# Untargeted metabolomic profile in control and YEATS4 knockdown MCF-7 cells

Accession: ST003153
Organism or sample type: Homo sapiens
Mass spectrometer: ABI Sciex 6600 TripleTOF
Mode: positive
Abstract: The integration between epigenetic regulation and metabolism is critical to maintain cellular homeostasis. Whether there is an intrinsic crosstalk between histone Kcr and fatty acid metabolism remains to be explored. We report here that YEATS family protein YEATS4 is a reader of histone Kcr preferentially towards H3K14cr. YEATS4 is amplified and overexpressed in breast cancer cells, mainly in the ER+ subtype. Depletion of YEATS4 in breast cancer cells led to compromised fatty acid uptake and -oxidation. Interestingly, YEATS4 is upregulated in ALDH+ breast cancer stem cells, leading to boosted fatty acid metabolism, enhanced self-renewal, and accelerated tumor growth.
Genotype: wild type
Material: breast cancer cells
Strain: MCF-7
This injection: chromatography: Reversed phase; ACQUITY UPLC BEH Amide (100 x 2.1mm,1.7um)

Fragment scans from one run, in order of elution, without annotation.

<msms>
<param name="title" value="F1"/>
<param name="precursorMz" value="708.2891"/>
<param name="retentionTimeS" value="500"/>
<x>586.0603 568.0366 280.2144 270.1066 259.9941 255.0708 251.3005 250.1034 248.8182 241.2420 234.2473 234.1290 233.7829 232.0499 226.2612 217.1237 204.0887 203.1541 186.8608 185.8555 184.0551 174.0441 172.1747 89.0423 86.0978 84.0832 70.0692 44.0506</x>
<h>67 67 33 33 33 33 33 33 33 33 33 33 33 33 33 33 100 33 33 33 33 33 33 67 67 67 67 67</h>
</msms>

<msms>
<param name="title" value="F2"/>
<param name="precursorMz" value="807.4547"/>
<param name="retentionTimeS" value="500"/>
<x>807.4585 788.2576 647.3690 410.4192 405.0925 390.3785 385.1454 374.1078 371.8497 369.1824 367.2003 366.3095 365.8335 364.0187 360.9016 355.1843 354.7289 350.0645 346.2282 344.8045 327.3458 294.2012 281.0926 279.8522 271.2534 270.0881 86.1004 72.0798</x>
<h>100 67 67 33 33 33 33 33 33 33 33 33 33 33 33 33 33 33 33 33 33 67 33 33 33 33 67 67</h>
</msms>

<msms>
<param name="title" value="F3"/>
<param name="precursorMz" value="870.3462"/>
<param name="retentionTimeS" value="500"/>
<x>867.3953 852.3618 842.5103 811.9174 757.0387 754.8826 546.5096 533.0023 529.4457 528.1982 517.1489 512.0067 510.1957 507.8525 506.2797 497.2042 495.6698 490.2374 473.0493 463.4427 460.9289 458.3377 384.1696 383.9686 350.9170 222.1075 204.0927 70.0657</x>
<h>50 50 50 50 50 50 25 25 25 25 25 25 25 25 25 25 25 25 25 25 25 25 50 50 50 50 100 50</h>
</msms>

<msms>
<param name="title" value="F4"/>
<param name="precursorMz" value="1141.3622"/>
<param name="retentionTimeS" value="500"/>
<x>870.4734 870.1168 834.8425 782.5820 706.2410 565.4504 460.9380 452.4655 445.2482 434.1210 423.3544 416.2909 405.2142 382.3016 381.9884 377.7264 370.1768 369.3958 352.1554 339.2891 253.1866 252.8334 245.0088 230.2721 229.1602 214.0306 213.1249 166.8866</x>
<h>33 33 67 67 67 67 33 33 33 33 33 33 33 33 33 33 33 33 33 33 33 33 67 33 33 33 100 67</h>
</msms>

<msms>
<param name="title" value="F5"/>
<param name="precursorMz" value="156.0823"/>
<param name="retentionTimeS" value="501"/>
<x>111.0575 110.0748 95.0619 93.0474 83.0631 82.0543 81.0466 68.0511 66.0339 56.0504</x>
<h>1 100 8 38 63 20 8 4 2 10</h>
</msms>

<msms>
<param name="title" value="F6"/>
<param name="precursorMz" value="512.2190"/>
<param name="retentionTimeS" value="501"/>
<x>456.9605 427.8713 343.8654 294.8232 291.1548 286.9662 215.1236 208.9578 206.0649 204.8260 204.0946 203.1801 197.1911 196.8636 186.1294 185.8343 172.0953 169.8992 168.0668 164.8503 158.8379 151.8719 150.1173 144.0719 138.0582 136.0723 124.1628 69.9351</x>
<h>40 40 40 40 20 20 20 20 20 20 100 20 20 20 40 20 20 20 60 40 20 20 20 20 40 20 20 40</h>
</msms>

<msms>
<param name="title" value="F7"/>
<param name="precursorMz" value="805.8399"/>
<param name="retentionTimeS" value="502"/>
<x>586.0702 441.4455 432.9883 347.4241 344.8095 337.4199 336.8367 335.1416 332.7199 328.6564 325.2639 323.2722 314.0703 304.7018 302.2242 293.1437 292.2205 285.7842 269.1787 223.0446 220.8796 218.1955 199.1497 196.1682 187.2201 180.8355 97.0065 82.8903</x>
<h>100 100 100 100 50 50 50 50 50 50 50 50 50 50 50 50 50 50 100 50 50 50 50 50 50 50 100 100</h>
</msms>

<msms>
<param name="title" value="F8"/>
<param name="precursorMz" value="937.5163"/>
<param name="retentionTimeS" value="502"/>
<x>937.5239 855.7907 754.2953 717.7341 708.4608 646.9503 550.8810 529.4939 523.9784 522.8884 522.1046 516.6725 514.8438 514.4037 514.2603 511.3484 501.8022 499.2429 498.5993 492.5892 491.3611 487.7975 485.4475 484.2438 475.1084 459.4905 432.8479 327.0558</x>
<h>100 100 100 100 100 100 100 50 50 50 50 50 50 50 50 50 50 50 50 50 50 50 50 50 50 100 100 100</h>
</msms>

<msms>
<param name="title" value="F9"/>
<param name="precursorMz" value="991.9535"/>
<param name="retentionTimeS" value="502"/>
<x>952.0208 891.3156 850.3683 844.1872 839.6771 837.2111 835.8412 834.2452 827.7147 823.8498 817.8704 805.0916 442.6629 374.1729 370.1576 368.0085 364.0560 359.9089 352.0339 347.1700 345.3212 341.1137 335.7388 330.9637 329.1815 326.7204 322.9337 147.1191</x>
<h>100 100 100 100 50 50 50 50 50 50 50 100 100 50 50 50 50 100 50 50 50 50 50 50 50 50 50 100</h>
</msms>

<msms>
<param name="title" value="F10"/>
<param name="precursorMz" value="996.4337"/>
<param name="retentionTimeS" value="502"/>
<x>991.9250 979.5352 978.9327 877.3861 815.8179 814.6102 807.5179 755.7203 731.3182 658.2989 512.2227 389.4376 387.7034 385.1810 380.7641 377.8764 375.9965 373.1704 366.1398 354.2418 350.1642 339.9622 333.7820 331.2168 329.1254 319.1842 204.0946 168.0668</x>
<h>20 20 20 20 10 10 10 20 20 39 49 10 10 10 10 10 10 10 49 10 10 10 20 10 10 10 100 20</h>
</msms>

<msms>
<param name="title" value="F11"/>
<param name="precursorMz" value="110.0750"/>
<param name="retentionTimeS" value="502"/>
<x>99.1136 94.9442 93.0449 92.0040 90.1157 89.8878 87.9595 86.9056 83.8669 83.0632 82.0531 81.0493 78.9501 69.0472 66.0363 65.0453 63.0312 60.9159 57.0768 56.0515 54.0361 52.9241 50.0424 48.0787 44.0143 43.0417 42.0362 41.0407</x>
<h>4 4 29 4 4 5 4 4 5 100 20 20 4 5 15 4 4 4 4 61 5 4 4 4 5 5 5 5</h>
</msms>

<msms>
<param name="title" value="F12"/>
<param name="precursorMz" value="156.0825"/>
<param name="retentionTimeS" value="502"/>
<x>111.0592 110.0750 95.0634 93.0476 83.0632 82.0544 81.0467 68.0500 66.0340 56.0494 54.0361</x>
<h>1 100 10 36 63 15 8 4 2 8 1</h>
</msms>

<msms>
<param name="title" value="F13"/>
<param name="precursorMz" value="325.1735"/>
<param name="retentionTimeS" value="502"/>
<x>227.0739 177.0739 167.0193 166.0907 163.9729 163.1138 156.0800 145.1029 142.0734 141.8942 128.0786 115.0699 113.0541 111.0621 110.0764 109.0453 97.0302 95.0661 93.0462 88.0347 83.0632 82.0544 81.0429 68.0558 66.0363 56.0505 54.0351 46.0665</x>
<h>5 3 3 3 3 3 3 3 3 3 5 3 3 3 100 3 11 13 21 3 68 16 13 3 5 8 3 5</h>
</msms>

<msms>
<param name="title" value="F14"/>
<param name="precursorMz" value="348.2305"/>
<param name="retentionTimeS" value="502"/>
<x>276.8933 250.0969 169.1017 136.0643 129.1033 119.0382 98.9863 97.0343 86.0992 84.0820 71.0728 70.0669</x>
<h>1 1 1 100 1 2 4 6 1 1 1 5</h>
</msms>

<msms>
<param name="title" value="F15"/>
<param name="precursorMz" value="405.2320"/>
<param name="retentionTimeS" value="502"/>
<x>405.2343 334.1626 333.3641 262.9007 238.7363 215.2311 202.8900 202.0840 201.1422 197.9222 189.8737 186.1335 184.0743 176.9636 168.0489 157.0965 148.0652 147.0972 136.0626 125.0697 119.0352 114.0170 113.0601 112.0567 97.0385 76.8896 70.0657 66.9117</x>
<h>46 35 23 23 12 12 12 12 12 12 12 12 12 12 12 12 12 12 100 12 23 12 12 12 23 12 12 12</h>
</msms>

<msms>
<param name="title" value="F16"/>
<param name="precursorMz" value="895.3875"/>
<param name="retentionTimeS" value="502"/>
<x>845.7694 513.2290 512.2425 388.6537 367.1522 366.1484 350.1411 347.3250 346.8669 342.6708 338.6632 323.6594 311.8902 307.7567 302.8235 300.1320 299.1905 247.9037 246.0506 242.0199 228.1425 222.0993 219.1352 216.7906 206.1882 204.0928 201.7585 182.8066</x>
<h>67 67 67 67 67 100 33 33 33 33 33 33 33 33 33 33 33 33 33 67 33 33 33 33 33 100 33 67</h>
</msms>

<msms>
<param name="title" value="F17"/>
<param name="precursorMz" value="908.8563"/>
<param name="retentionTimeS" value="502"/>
<x>908.8566 810.8532 792.8933 610.4621 605.0988 542.2899 507.2735 499.9503 493.9040 478.8568 470.7936 470.1931 454.8456 426.3819 277.8084 273.2758 269.7166 262.0719 249.3130 248.1560 219.1664 215.8646 204.0928 185.0843 184.8721 183.1069 180.0881 178.1096</x>
<h>100 50 50 25 25 50 25 25 25 25 25 25 50 25 25 25 25 25 25 25 25 25 25 25 25 25 25 25</h>
</msms>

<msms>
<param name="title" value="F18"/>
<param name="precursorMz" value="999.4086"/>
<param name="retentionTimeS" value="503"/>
<x>990.4177 908.7719 863.1174 858.2646 852.9206 850.3655 837.5417 827.9666 825.9701 785.5026 650.5558 574.6514 571.9459 358.0748 351.4282 350.2331 342.8763 317.9255 306.0554 292.1608 284.7568 245.7928 239.2621 229.1243 204.0848 200.2164 151.9916 120.0816</x>
<h>100 100 50 50 50 50 50 50 50 100 100 100 100 50 50 50 50 50 50 50 50 50 50 50 50 100 100 100</h>
</msms>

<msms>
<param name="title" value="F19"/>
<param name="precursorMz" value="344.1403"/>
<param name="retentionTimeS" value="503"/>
<x>327.0969 291.0808 234.0948 233.0552 229.9440 224.9548 218.2332 215.0291 183.1031 175.1268 174.9948 170.0497 165.0599 164.1115 155.0861 141.0484 138.0287 137.0941 136.0446 133.0663 130.1000 126.9185 123.0520 121.1048 113.0452 98.9863 89.0596 88.0400</x>
<h>25 15 5 5 5 5 5 5 5 15 10 5 5 5 5 5 5 5 5 5 5 5 5 5 5 100 10 15</h>
</msms>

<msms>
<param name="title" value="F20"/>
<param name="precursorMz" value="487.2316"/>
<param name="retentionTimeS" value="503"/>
<x>469.2153 428.0143 325.1858 307.1603 289.1563 241.1178 224.1208 222.9127 219.2558 217.1011 212.9384 207.2147 206.0631 205.1241 195.0854 163.1103 147.1176 146.0932 145.1029 144.0704 140.0687 139.8775 135.0449 130.0519 128.0722 125.0666 91.0427 85.0306</x>
<h>19 19 19 29 29 19 10 10 10 10 10 10 10 19 10 100 10 10 29 19 10 10 10 10 19 10 29 29</h>
</msms>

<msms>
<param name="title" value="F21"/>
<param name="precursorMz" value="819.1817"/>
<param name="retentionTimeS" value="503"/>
<x>678.7425 572.3022 564.2083 558.6340 464.1361 462.9924 443.2551 443.1131 430.1161 423.9651 412.1924 411.2143 256.7324 248.1626 247.0900 235.8289 232.0950 212.1189 202.7619 193.0961 185.1034 184.0743 178.0345 175.8865 169.1054 168.1928 71.9725 70.0634</x>
<h>100 50 50 50 50 50 50 50 50 50 50 50 50 50 50 50 50 50 50 100 50 50 50 50 50 50 100 100</h>
</msms>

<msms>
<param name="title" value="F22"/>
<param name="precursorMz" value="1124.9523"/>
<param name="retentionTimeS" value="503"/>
<x>1120.9735 1113.5983 1088.5516 998.7457 848.4527 819.2789 819.0980 635.7579 631.2902 623.7318 620.6854 618.9116 614.3085 613.1109 598.6479 598.0154 573.9711 571.0757 568.7038 566.7850 559.9702 547.0621 541.2398 523.5578 487.1466 481.3048 476.9673 175.1176</x>
<h>100 100 100 100 100 100 100 100 50 50 50 50 50 50 50 50 50 50 50 50 50 50 50 50 50 100 50 100</h>
</msms>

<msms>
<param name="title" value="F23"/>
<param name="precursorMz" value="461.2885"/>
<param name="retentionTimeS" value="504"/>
<x>461.2917 444.2620 417.3359 390.2181 373.1875 355.1822 337.1624 286.1009 247.2272 230.1978 200.8673 199.9879 198.1676 190.1122 170.1305 169.0507 167.1429 165.0618 162.9560 162.8502 162.0943 157.0050 152.0610 150.9747 149.0279 146.9644 84.0808 70.0670</x>
<h>100 71 28 43 28 28 43 28 43 56 15 15 15 15 15 15 15 15 15 15 15 15 15 15 28 28 28 28</h>
</msms>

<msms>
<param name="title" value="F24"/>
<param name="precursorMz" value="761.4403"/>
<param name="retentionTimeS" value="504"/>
<x>761.4506 716.7834 679.4315 605.9810 560.3264 531.0160 506.1255 505.1332 461.2917 384.0050 357.0784 312.1734 306.2696 302.6990 281.0553 277.1508 241.7840 239.7625 227.7925 227.1100 226.9385 221.7561 217.9013 193.1939 120.0833 111.1526 71.0669 70.0670</x>
<h>100 36 36 36 36 36 54 36 36 19 36 19 19 19 36 36 36 19 19 19 19 19 19 19 36 36 36 36</h>
</msms>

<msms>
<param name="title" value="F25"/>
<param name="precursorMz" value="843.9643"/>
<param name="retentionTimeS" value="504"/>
<x>843.9685 841.4514 828.1168 827.9509 827.7892 761.4273 708.1032 701.8306 697.6967 693.3972 671.3489 650.5527 650.3519 498.6004 490.5369 483.7130 477.1948 469.5232 467.4456 445.6582 379.3046 362.0725 293.3344 289.9169 287.9557 223.0849 121.0864 86.1005</x>
<h>100 8 12 16 16 8 8 8 8 8 8 8 8 8 4 4 4 4 8 8 8 8 4 4 4 8 8 8</h>
</msms>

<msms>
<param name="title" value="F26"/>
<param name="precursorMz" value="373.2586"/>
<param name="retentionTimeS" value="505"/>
<x>373.2607 343.2539 314.1804 302.1270 245.1609 228.1787 185.1341 184.9964 184.0781 179.0938 174.0072 158.0863 157.1071 156.0660 147.1177 141.1102 137.0678 136.0643 129.1081 123.0567 102.1133 100.0814 97.0330 91.9528 88.0795 73.0460 72.0823 70.0669</x>
<h>100 63 19 26 19 26 13 13 13 13 13 13 13 13 13 13 13 26 13 37 13 26 13 13 19 13 19 13</h>
</msms>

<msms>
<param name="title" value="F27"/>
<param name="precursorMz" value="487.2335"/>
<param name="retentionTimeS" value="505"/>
<x>487.2398 469.2368 428.0058 367.1765 325.1707 307.1530 289.1611 271.1334 241.1244 206.0652 205.1222 163.1121 146.0882 145.0979 144.0704 136.0643 128.0722 127.0421 122.0874 104.1084 103.0414 100.0800 97.0357 91.0427 85.0319 82.0684 61.0301 52.9671</x>
<h>25 4 7 10 9 8 7 6 7 4 20 100 4 18 12 3 14 9 3 3 3 4 3 4 20 4 3 3</h>
</msms>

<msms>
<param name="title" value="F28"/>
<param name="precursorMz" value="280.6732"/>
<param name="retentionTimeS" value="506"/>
<x>262.9280 262.1947 244.9298 172.1158 162.9577 162.1801 162.0602 160.0928 151.0350 150.0280 149.0261 136.9312 136.0692 132.0630 131.1585 130.0535 129.1145 128.1056 127.0864 125.0697 124.0533 122.0485 115.0895 112.0418 102.0593 84.0833 60.0459 57.0725</x>
<h>22 29 14 14 14 7 7 7 22 45 100 14 22 14 7 7 7 7 7 7 7 7 14 7 14 22 29 29</h>
</msms>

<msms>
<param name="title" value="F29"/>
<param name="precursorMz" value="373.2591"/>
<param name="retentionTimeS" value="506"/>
<x>343.2512 256.9666 245.1608 242.1576 234.9255 218.0090 205.8352 204.1470 169.1017 167.0665 164.0467 161.1276 159.9666 159.0667 136.0626 130.0632 129.1097 123.0551 117.0350 113.9135 111.0473 100.0771 88.0769 84.0807 70.0669 58.0674 48.9047 41.0596</x>
<h>100 26 39 26 26 26 13 13 26 26 13 13 13 13 39 26 26 39 26 26 26 52 39 26 26 26 13 13</h>
</msms>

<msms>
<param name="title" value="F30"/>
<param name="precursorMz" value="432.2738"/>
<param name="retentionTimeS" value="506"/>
<x>415.2481 414.2664 393.3584 388.8947 349.1871 313.2319 262.0628 258.1304 232.1057 205.2570 184.0781 177.1150 175.1250 150.0711 148.8203 147.8088 147.1142 145.9676 144.0620 133.1003 129.1049 120.0739 112.0924 104.1098 89.0636 84.0859 70.0622 56.0484</x>
<h>28 19 19 19 19 19 19 19 19 19 19 28 100 9 9 9 9 9 9 19 67 19 19 19 19 19 19 19</h>
</msms>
